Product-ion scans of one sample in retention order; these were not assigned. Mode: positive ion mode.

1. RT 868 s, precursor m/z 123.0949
m/z (Th)	height
92.050	92
103.955	84
105.957	69
106.063	100
106.953	87
107.060	95
107.074	77
108.077	74
108.979	44
120.083	95
121.087	64
123.093	95

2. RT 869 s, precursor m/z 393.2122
m/z (Th)	height
135.001	9
135.121	11
150.136	13
158.964	13
184.076	13
222.080	10
226.953	19
265.270	12
277.087	9
284.910	11
289.948	11
325.099	10
326.165	8
334.153	8
354.971	11
367.296	10
371.984	15
391.235	16
391.333	10
393.212	100

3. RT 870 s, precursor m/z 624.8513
m/z (Th)	height
90.974	13
150.127	58
158.966	18
173.077	12
186.968	10
206.972	10
211.902	10
226.950	22
244.980	12
267.941	11
286.899	10
320.864	11
330.941	10
331.949	10
336.157	12
352.903	19
385.285	11
415.980	23
420.893	12
422.197	11
430.913	10
475.996	15
477.988	18
478.991	14
488.866	10
540.036	14
553.458	19
555.334	10
556.446	10
558.017	15
569.456	10
581.580	10
609.427	10
621.454	10
622.027	100
623.034	41

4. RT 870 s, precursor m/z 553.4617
m/z (Th)	height
95.059	7
116.052	5
150.126	9
151.134	6
158.962	6
172.115	6
175.031	6
217.114	5
226.951	9
259.118	6
265.964	5
270.992	5
274.097	6
278.959	7
283.307	8
289.040	8
299.352	6
316.260	6
316.285	5
319.251	7
338.984	6
343.225	5
420.882	10
472.478	10
483.451	5
506.442	7
511.394	8
516.384	7
546.394	5
550.628	85
551.326	5
551.361	6
551.548	10
551.630	72
551.713	6
553.458	100

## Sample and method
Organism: Fusobacterium nucleatum
MS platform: maXis
Material: biofilm extract
Project: LCMS data from oral isolates during in vitro metabolism of sugar and lactate
Tags: oral bacteria
